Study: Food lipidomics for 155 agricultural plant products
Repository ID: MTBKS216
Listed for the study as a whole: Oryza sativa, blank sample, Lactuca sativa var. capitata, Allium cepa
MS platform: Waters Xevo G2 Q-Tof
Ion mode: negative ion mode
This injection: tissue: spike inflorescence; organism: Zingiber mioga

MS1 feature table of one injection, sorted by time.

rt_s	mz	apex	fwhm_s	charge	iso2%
19	263.1274	3.7e2	3	-	-
19	681.3189	6.9e2	1	-	-
19	663.3079	5.5e2	2	-	-
19	417.1565	5.0e2	6	-	-
19	464.2196	4.0e2	2	-	-
19	447.0914	3.4e2	1	-	-
19	178.9754	6.1e2	1	-	-
19	117.0197	4.5e2	2	-	-
19	111.0089	3.2e2	3	-	-
19	508.2092	6.0e2	2	-	-
19	391.1740	5.2e2	1	-	-
19	431.0988	4.7e2	8	-	-
20	510.2200	1.1e3	3	-	-
20	491.2136	9.3e2	6	1	-
20	448.2241	5.7e2	2	-	-
20	686.3052	5.2e2	3	-	-
20	359.1010	4.8e2	3	-	-
20	746.3213	4.7e2	3	-	-
20	322.7133	3.7e2	5	-	-
20	387.1823	3.3e2	3	-	-
20	187.0974	2.8e2	2	-	-
20	675.2928	5.6e2	3	-	-
20	403.1731	5.5e2	4	-	-
20	461.1819	1.1e3	5	-	-
20	206.9683	7.3e2	2	-	-
20	171.1022	4.2e2	3	-	-
20	191.0222	3.4e2	2	-	-
20	121.0261	2.7e2	3	-	-
20	647.3111	8.3e2	3	-	-
21	475.1963	1.0e3	5	-	-
21	315.0472	3.7e2	3	-	-
21	369.1268	3.5e2	3	-	-
21	575.1251	3.1e2	2	-	-
21	214.0545	6.3e2	3	-	-
21	485.1960	3.4e2	2	-	-
22	728.2459	1.0e3	5	-	-
22	1081.3439	2.9e2	2	-	-
22	735.2351	3.5e2	2	-	-
22	119.0497	2.9e2	3	-	-
22	446.1887	9.1e2	4	-	-
22	331.1793	5.7e2	4	-	-
22	341.1932	4.0e2	3	-	-
23	162.8386	3.4e2	3	-	-
23	430.6319	3.0e2	1	-	-
23	219.8449	7.4e2	2	-	-
23	1100.3495	4.2e2	3	-	-
23	430.1968	4.0e2	4	-	-
23	221.8426	3.3e2	2	-	-
23	163.0389	9.0e2	4	-	-
24	252.9969	4.8e2	3	-	-
24	146.9387	1.0e3	2	-	-
24	136.9106	4.6e2	2	-	-
24	207.9247	3.2e2	1	-	-
24	136.8604	2.8e2	2	-	-
24	206.9730	8.0e2	4	-	-
24	336.8619	4.8e2	1	-	-
24	136.8640	4.0e2	3	-	-
25	448.2313	3.7e2	2	-	-
25	197.8852	2.6e2	3	-	-
25	190.9293	7.5e2	2	-	-
25	276.7388	3.7e2	1	-	-
25	445.1294	3.0e2	2	-	-
25	162.9781	2.9e2	1	-	-
25	206.9691	1.1e3	4	-	-
25	132.8676	8.6e2	3	-	-
25	178.9789	6.4e2	2	-	-
25	475.1976	5.2e2	1	-	-
25	341.0519	4.4e2	4	-	-
25	523.2867	3.8e2	1	-	-
25	134.9885	2.9e2	4	-	-
25	328.2150	3.2e2	2	-	-
25	180.9008	2.8e2	1	-	-
26	180.9243	6.5e2	1	-	-
26	121.0344	3.1e2	2	-	-
26	285.0434	4.3e2	3	-	-
26	210.9483	6.0e2	5	-	-
26	141.8680	2.7e2	2	-	-
27	189.8601	2.6e2	2	-	-
27	725.2187	5.1e2	3	-	-
27	303.9405	2.8e2	2	-	-
27	320.7208	4.4e2	1	-	-
27	211.0884	3.0e2	3	-	-
27	160.8403	5.0e2	2	-	-
27	430.1940	3.7e2	2	-	-
27	141.8703	3.6e2	1	-	-
27	252.9971	2.9e2	1	-	-
28	187.8611	5.4e2	2	-	-
28	1099.3617	4.6e2	2	-	-
28	160.8439	4.7e2	3	-	-
28	728.2462	4.1e2	3	-	-
28	110.0360	3.9e2	2	-	-
28	303.9256	3.7e2	3	-	-
28	523.3087	3.8e2	3	-	-
29	109.0426	5.3e2	2	-	-
29	189.8565	2.7e2	2	-	-
29	725.2337	5.4e2	4	-	-
29	324.7173	3.1e2	5	-	-
29	705.3269	2.8e2	1	-	-
29	418.2278	4.8e2	3	-	-
29	452.0750	3.7e2	4	-	-
